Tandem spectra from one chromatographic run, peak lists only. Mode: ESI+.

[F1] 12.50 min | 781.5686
335.1358 <0.029>
381.3836 <0.025>
646.6295 <0.186>
664.6483 <0.037>
681.6413 <0.043>
682.6541 <0.191>
723.5941 <1.000>

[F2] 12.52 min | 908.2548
147.0634 <0.028>
207.0329 <0.028>
221.0851 <0.065>
222.0875 <0.018>
223.0837 <0.025>
267.0019 <0.021>
281.0504 <0.051>
282.0516 <0.036>
295.1096 <0.017>
296.1169 <0.013>
328.9557 <0.013>
341.0224 <0.078>
342.0178 <0.042>
343.0156 <0.043>
355.0685 <0.117>
356.0720 <0.081>
357.0686 <0.065>
395.1851 <0.016>
415.0353 <0.026>
429.0883 <0.168>
430.0894 <0.089>
431.0894 <0.139>
503.1100 <0.012>
505.1057 <0.021>
515.1967 <0.021>
724.5983 <0.036>
891.2433 <0.016>
908.2557 <1.000>

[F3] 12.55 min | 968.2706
80.0512 <1.000>
353.1349 <0.043>
353.2782 <0.034>
384.3017 <0.045>
384.3220 <0.098>
385.3312 <0.094>
386.3357 <0.179>
386.3582 <0.054>
387.3477 <0.094>
401.3381 <0.110>
401.3547 <0.243>
402.3592 <0.101>
403.3683 <0.087>
639.5482 <0.035>
639.5915 <0.069>
665.5717 <0.071>
665.6020 <0.232>
666.5877 <0.491>
667.6130 <0.519>
667.6366 <0.141>
668.6191 <0.415>
668.6571 <0.053>
910.3621 <0.055>
923.8358 <0.055>
949.8591 <0.084>
950.8554 <0.127>
950.8850 <0.113>
951.9275 <0.084>

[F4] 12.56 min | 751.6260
102.1277 <0.005>
751.6249 <1.000>

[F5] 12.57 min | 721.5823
385.3287 <0.044>
386.3309 <0.034>
386.3448 <0.045>
402.3484 <0.046>
403.3534 <0.069>
404.3682 <0.046>
666.5854 <0.029>
668.5870 <0.676>
668.6200 <0.236>
686.6039 <0.239>
686.6469 <0.060>
704.6119 <0.166>
704.6454 <0.091>
721.5854 <1.000>

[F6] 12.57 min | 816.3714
107.0528 <0.067>
119.0503 <0.047>
121.0622 <0.024>
133.0673 <0.019>
145.0639 <0.052>
163.0761 <0.117>
207.0986 <0.031>
249.0938 <0.017>
384.3346 <0.042>
665.5848 <0.056>
665.6012 <0.083>
681.6428 <0.028>
683.6097 <0.085>
690.5813 <0.028>
721.6188 <0.319>
816.3621 <1.000>

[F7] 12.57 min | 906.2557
73.0476 <0.011>
147.0662 <0.021>
207.0326 <0.035>
221.0843 <0.098>
266.9971 <0.019>
281.0512 <0.114>
295.1006 <0.035>
326.9668 <0.014>
341.0184 <0.162>
355.0679 <0.349>
359.0245 <0.009>
369.1187 <0.015>
400.9818 <0.032>
415.0377 <0.036>
429.0883 <0.396>
475.0137 <0.017>
489.0586 <0.019>
503.1054 <0.049>
651.1379 <0.015>
724.6036 <0.009>
889.2372 <0.011>
906.2578 <1.000>

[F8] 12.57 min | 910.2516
73.0478 <0.026>
208.0377 <0.022>
209.0361 <0.028>
221.0844 <0.047>
223.0842 <0.025>
267.0009 <0.054>
267.9953 <0.025>
281.0525 <0.070>
282.0510 <0.036>
283.0496 <0.064>
342.0251 <0.080>
343.0157 <0.063>
355.0589 <0.024>
355.0736 <0.069>
355.0988 <0.024>
356.0694 <0.067>
357.0664 <0.091>
359.0617 <0.046>
359.0795 <0.029>
429.0810 <0.126>
430.1002 <0.042>
431.0857 <0.153>
432.0916 <0.061>
433.0903 <0.058>
505.1111 <0.029>
893.2248 <0.072>
906.2965 <0.031>
910.2548 <1.000>

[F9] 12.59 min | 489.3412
73.0256 <0.047>
117.1027 <0.137>
489.3388 <1.000>

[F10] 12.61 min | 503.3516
89.0600 <0.073>
122.0947 <0.086>
123.1042 <0.022>
134.0928 <0.022>
486.3620 <0.385>
503.3521 <1.000>

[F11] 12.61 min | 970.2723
80.0524 <0.240>
81.0550 <0.083>
384.3273 <0.026>
385.3373 <0.052>
401.3429 <0.105>
403.3473 <0.079>
403.3601 <0.053>
405.3582 <0.026>
668.5917 <0.306>
668.6410 <0.306>
669.6158 <1.000>
670.6198 <0.511>
723.5557 <0.071>
723.5865 <0.211>
723.6165 <0.212>
952.8550 <0.061>
952.9022 <0.041>

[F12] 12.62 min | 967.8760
384.3256 <0.095>
386.3408 <0.155>
401.3525 <0.141>
403.3673 <0.129>
665.5983 <0.031>
667.6102 <1.000>
949.8657 <0.193>
967.8738 <0.883>

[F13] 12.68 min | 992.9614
364.3566 <0.043>
366.3712 <0.029>
381.3814 <0.083>
383.4027 <0.126>
645.6160 <0.032>
647.6436 <0.928>
692.6133 <0.043>
929.8594 <0.031>
929.8920 <0.123>
929.9255 <0.069>
947.8209 <0.023>
947.9015 <1.000>
947.9642 <0.070>
992.9676 <0.091>

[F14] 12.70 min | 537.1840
73.0487 <0.104>
147.0673 <0.418>
148.0674 <0.125>
221.0864 <0.058>
222.0788 <0.029>
222.0956 <0.109>
223.0670 <0.029>
266.0143 <0.064>
281.0562 <0.776>
282.0514 <1.000>
326.9786 <0.080>
327.9609 <0.106>
327.9781 <0.150>
341.0219 <0.099>
342.0165 <0.190>
415.0062 <0.179>
415.0408 <0.040>
416.0507 <0.139>
504.1073 <0.590>
520.1349 <0.111>

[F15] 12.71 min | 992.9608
647.6411 <0.631>
929.8836 <0.065>
929.9236 <0.059>
947.9074 <1.000>
992.9702 <0.025>

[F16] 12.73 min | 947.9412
366.3735 <0.020>
381.3843 <0.074>
383.3974 <0.074>
647.6412 <1.000>
648.6471 <0.021>
929.8961 <0.158>

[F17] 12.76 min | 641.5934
80.0493 <0.031>
105.0709 <0.153>
145.0642 <0.017>
189.0963 <0.026>
195.0366 <0.115>
251.1769 <0.015>
276.2244 <0.023>
330.1673 <0.064>
358.3022 <0.201>
358.3179 <0.097>
359.3139 <0.018>
360.3320 <0.018>
363.2740 <0.080>
363.2833 <0.062>
375.3232 <0.063>
375.3411 <0.086>
385.3264 <0.018>
386.3409 <0.426>
396.9664 <0.037>
403.3660 <0.131>
497.1884 <0.062>
557.2447 <0.272>
557.2692 <0.033>
563.4218 <0.033>
563.4520 <0.055>
606.5352 <0.046>
623.6152 <0.023>
641.5967 <1.000>

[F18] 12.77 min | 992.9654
381.3776 <0.028>
383.3951 <0.028>
647.6422 <0.599>
929.8566 <0.040>
929.8818 <0.037>
929.9184 <0.046>
947.9093 <1.000>

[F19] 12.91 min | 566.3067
46.0678 <0.109>
57.0720 <0.183>
105.0718 <0.578>
107.0497 <1.000>
119.0488 <0.352>
121.0664 <0.798>
131.1091 <0.184>
133.0655 <0.558>
145.0676 <0.534>
147.0779 <0.879>
159.0765 <0.305>
163.0776 <0.977>
177.0889 <0.536>
195.0351 <0.450>
225.0859 <0.242>
237.1482 <0.496>
239.1066 <0.125>
277.1236 <0.402>
307.1153 <0.282>
310.3242 <0.284>
413.1837 <0.327>
462.2722 <0.693>

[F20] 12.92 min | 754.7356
74.0983 <0.171>
381.3901 <0.167>
509.4535 <0.129>
645.6147 <0.867>
645.6466 <0.054>
663.6354 <0.605>
681.6456 <1.000>
681.6819 <0.464>
739.5096 <0.077>
739.5903 <0.348>
739.6633 <0.155>

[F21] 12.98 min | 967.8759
384.3242 <0.288>
386.3411 <0.026>
401.3511 <0.286>
403.3719 <0.021>
665.5942 <1.000>
667.6082 <0.162>
683.6053 <0.104>
949.8632 <0.174>
967.8735 <0.930>

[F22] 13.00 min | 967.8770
384.3256 <0.247>
401.3521 <0.276>
665.5956 <1.000>
666.5975 <0.022>
667.6115 <0.093>
683.6053 <0.130>
949.8508 <0.217>
967.8746 <0.980>

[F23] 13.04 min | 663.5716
100.1134 <0.102>
219.2139 <0.043>
364.3560 <0.214>
381.3754 <0.171>
381.3930 <0.257>
439.2084 <0.102>
495.2534 <0.260>
551.3082 <0.023>
551.3364 <0.046>
595.2523 <0.048>
607.3875 <0.060>
645.6059 <0.198>
645.6375 <1.000>
645.6740 <0.050>

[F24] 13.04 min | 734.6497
155.0700 <0.088>
173.0834 <0.261>
384.3319 <0.195>
399.3364 <0.255>
400.3313 <0.199>
401.3474 <0.142>
401.3647 <0.085>
409.1920 <0.086>
417.3514 <0.188>
663.5611 <0.274>
663.5751 <0.073>
663.5976 <0.183>
667.6236 <0.147>
681.5632 <0.111>
681.5939 <1.000>
681.6250 <0.074>
685.6149 <0.149>
699.5894 <0.113>
699.6187 <0.319>
703.6185 <0.113>
717.3376 <0.114>
717.4965 <0.228>
717.5797 <0.190>
717.6003 <0.513>
717.6315 <0.266>
717.6535 <0.095>
718.3707 <0.114>
734.6396 <0.346>

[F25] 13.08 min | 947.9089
364.3570 <0.041>
381.3825 <0.104>
645.6247 <0.748>
647.6508 <0.077>
663.6328 <0.124>
929.8651 <0.027>
929.8957 <0.069>
947.9066 <1.000>

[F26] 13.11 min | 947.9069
364.3562 <0.030>
381.3828 <0.096>
645.6255 <0.723>
647.6413 <0.051>
663.6340 <0.181>
929.8980 <0.120>
947.9061 <1.000>

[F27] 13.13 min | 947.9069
364.3579 <0.026>
381.3840 <0.079>
645.6233 <0.671>
647.6391 <0.055>
663.6331 <0.138>
929.8981 <0.123>
929.9333 <0.018>
947.9012 <1.000>

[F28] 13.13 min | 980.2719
73.0489 <0.011>
147.0660 <0.032>
207.0338 <0.039>
221.0840 <0.101>
266.9976 <0.025>
281.0493 <0.188>
295.1060 <0.029>
326.9630 <0.015>
341.0184 <0.131>
355.0688 <0.197>
359.0415 <0.009>
369.1223 <0.020>
381.3869 <0.015>
400.9769 <0.016>
415.0337 <0.050>
429.0905 <0.270>
475.0039 <0.007>
489.0576 <0.006>
503.1060 <0.173>
645.5861 <0.006>
645.6251 <0.062>
647.6459 <0.006>
663.6269 <0.007>
947.2302 <0.007>
947.9564 <0.008>
963.2156 <0.012>
963.2520 <0.015>
980.2738 <1.000>

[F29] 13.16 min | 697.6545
100.1110 <0.021>
105.0703 <0.094>
122.0963 <0.015>
355.3634 <0.022>
379.3452 <0.015>
381.3869 <0.076>
382.3859 <0.025>
383.3916 <0.015>
386.3391 <0.530>
387.3324 <0.015>
397.3463 <0.046>
397.3857 <0.039>
403.3486 <0.039>
403.3661 <0.096>
414.3709 <0.455>
431.3960 <0.234>
620.6120 <0.123>
637.6411 <0.020>
638.6291 <0.069>
643.6119 <0.084>
643.6454 <0.025>
648.6421 <0.015>
661.6157 <0.107>
661.6515 <0.060>
666.6302 <0.015>
666.6627 <0.030>
679.6328 <0.124>
697.6516 <1.000>

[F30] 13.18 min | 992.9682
381.3820 <0.032>
645.6259 <0.522>
647.6413 <0.072>
663.6279 <0.091>
697.6555 <0.021>
929.8970 <0.152>
929.9530 <0.024>
947.9143 <1.000>
992.9762 <0.055>

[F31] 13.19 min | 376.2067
91.0570 <0.621>
105.0692 <1.000>
109.0995 <0.339>
135.0764 <0.189>
163.0726 <0.934>

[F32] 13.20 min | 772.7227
72.0801 <0.029>
74.0942 <0.030>
401.3343 <0.069>
401.3569 <0.207>
695.6348 <1.000>
695.6790 <0.182>
772.7258 <0.910>

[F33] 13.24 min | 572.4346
89.0607 <0.531>
108.0551 <0.049>
133.0863 <0.459>
229.2154 <0.571>
415.2581 <0.096>
555.4008 <1.000>
572.4276 <0.561>

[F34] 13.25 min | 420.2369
73.0668 <0.206>
105.0688 <0.101>
107.0488 <0.136>
107.9685 <0.023>
119.0917 <0.072>
121.0714 <0.145>
129.0537 <0.100>
133.0661 <0.365>
145.0639 <0.026>
145.0711 <0.079>
147.0838 <0.425>
171.1420 <0.201>
181.0857 <0.118>
215.1289 <0.064>
295.1296 <0.113>
335.1302 <1.000>

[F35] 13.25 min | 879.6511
105.0727 <0.030>
131.0826 <0.051>
195.0372 <0.736>
358.2977 <0.056>
358.3169 <0.112>
667.6111 <0.114>
667.6340 <0.076>
685.6013 <0.116>
879.6426 <1.000>

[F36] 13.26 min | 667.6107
100.1139 <0.053>
105.0702 <0.071>
355.3028 <0.089>
366.3578 <0.049>
367.3808 <0.063>
368.3909 <0.049>
381.3789 <0.053>
381.3985 <0.021>
382.3858 <0.150>
383.3885 <0.107>
384.3276 <0.271>
384.3978 <0.029>
385.4068 <0.072>
386.3408 <0.434>
387.3410 <0.043>
401.3513 <0.142>
402.3596 <0.066>
403.3704 <0.205>
622.6372 <0.055>
649.6464 <1.000>
649.7075 <0.028>
667.6144 <0.983>

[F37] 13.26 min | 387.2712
133.0663 <1.000>

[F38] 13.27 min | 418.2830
46.0683 <1.000>
55.0591 <0.155>
83.0505 <0.142>
101.0599 <0.691>
111.0440 <0.410>
129.0552 <0.795>
183.1032 <0.194>
201.1108 <0.571>
201.1201 <0.221>
311.1498 <0.046>
329.1625 <0.591>
401.2006 <0.261>
401.2174 <0.705>

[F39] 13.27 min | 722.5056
133.0899 <0.075>
387.3354 <0.064>
645.6188 <0.164>
663.6258 <1.000>
677.6580 <0.758>

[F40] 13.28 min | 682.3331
100.1129 <0.039>
364.3507 <0.051>
365.3654 <0.055>
381.3824 <0.121>
382.3842 <0.196>
645.6174 <0.025>
646.6265 <1.000>
664.6324 <0.242>
682.3347 <0.020>

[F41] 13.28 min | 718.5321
355.2987 <0.043>
367.2983 <0.022>
384.3253 <0.349>
401.3524 <0.333>
665.5954 <1.000>
683.6060 <0.206>
701.6208 <0.436>

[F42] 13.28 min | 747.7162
131.0861 <0.027>
355.3043 <0.024>
356.3065 <0.028>
384.3297 <0.154>
385.3254 <0.212>
386.3454 <0.047>
401.3509 <0.159>
402.3573 <0.173>
665.6021 <0.122>
666.5969 <1.000>
667.5997 <0.032>
683.5967 <0.022>
684.6051 <0.181>
684.6358 <0.092>
701.6183 <0.051>
702.6156 <0.518>
702.6946 <0.022>

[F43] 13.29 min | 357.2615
45.0379 <0.027>
57.0721 <0.030>
73.0299 <0.046>
87.0431 <0.037>
89.0603 <0.013>
357.2593 <1.000>

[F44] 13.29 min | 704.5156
105.0711 <0.058>
106.0763 <0.026>
117.0715 <0.026>
356.3044 <0.033>
368.3162 <0.041>
384.3316 <0.158>
385.3320 <0.213>
386.3333 <0.291>
387.3406 <0.255>
388.3445 <0.137>
401.3458 <0.121>
402.3564 <0.188>
403.3571 <0.235>
404.3718 <0.084>
405.3662 <0.035>
651.5681 <0.027>
659.5821 <0.069>
666.6089 <0.101>
667.5997 <0.042>
668.6056 <0.934>
669.6143 <1.000>
669.6894 <0.028>
686.6107 <0.123>
686.6399 <0.063>
687.4686 <0.028>
687.6234 <0.436>
704.5080 <0.125>

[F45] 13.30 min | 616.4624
80.0537 <0.018>
85.1045 <0.037>
89.0618 <0.276>
117.0971 <0.175>
133.0849 <0.163>
177.1078 <0.027>
599.4428 <0.222>
599.4525 <0.148>
616.4550 <1.000>

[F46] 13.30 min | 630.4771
45.0362 <0.135>
80.0518 <0.145>
85.1038 <0.075>
89.0614 <0.379>
133.0857 <0.279>
177.1106 <0.215>
355.0591 <0.609>
357.0566 <0.153>
358.3068 <0.459>
613.4462 <0.400>
613.5651 <1.000>

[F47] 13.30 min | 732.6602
105.0711 <0.065>
131.0842 <0.033>
355.3079 <0.055>
384.3274 <0.399>
385.3300 <0.172>
386.3393 <0.143>
387.3509 <0.153>
388.3436 <0.115>
401.3391 <0.078>
401.3671 <0.175>
402.3504 <0.088>
402.3712 <0.039>
404.3660 <0.088>
432.4087 <0.142>
665.5954 <1.000>
668.6198 <0.126>
669.5952 <0.527>
669.6329 <0.502>
673.6621 <0.051>
683.6177 <0.102>
687.6221 <0.217>
687.6603 <0.077>
701.5918 <0.077>
701.6175 <0.206>
701.6446 <0.116>

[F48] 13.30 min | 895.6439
116.9701 <0.107>
195.0353 <1.000>
384.3252 <0.242>
401.3476 <0.074>
401.3695 <0.074>
665.5879 <0.637>
669.5990 <0.064>
669.6200 <0.064>
683.5886 <0.355>
683.6335 <0.065>
701.6069 <0.667>
701.6425 <0.229>
895.6466 <0.683>

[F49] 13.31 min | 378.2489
73.0317 <0.304>
83.0846 <0.033>
100.1150 <0.623>
306.2158 <0.250>
306.2373 <0.125>
378.2513 <1.000>

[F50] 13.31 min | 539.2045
147.0665 <0.174>
195.0342 <0.033>
208.0328 <0.069>
281.0547 <0.643>
282.0538 <0.603>
283.0488 <0.403>
284.0475 <0.161>
329.9763 <0.087>
418.0269 <0.196>
506.0994 <0.081>
506.1132 <0.162>
522.1240 <0.109>
539.2073 <1.000>

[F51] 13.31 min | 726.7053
100.1142 <0.044>
364.3645 <0.119>
381.3884 <0.338>
384.3144 <0.116>
384.3331 <0.168>
401.3527 <0.141>
645.6305 <1.000>
649.6678 <0.100>
663.6456 <0.428>
663.6838 <0.040>
665.5788 <0.032>
665.6053 <0.121>
681.6425 <0.783>
701.5955 <0.025>

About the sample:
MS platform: TripleTOF 5600
Study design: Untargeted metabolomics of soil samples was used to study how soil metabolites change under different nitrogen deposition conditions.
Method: positive mode, TripleTOF 5600
Run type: pooled QC
Dataset: Nitrogen deposition soil samples
MassIVE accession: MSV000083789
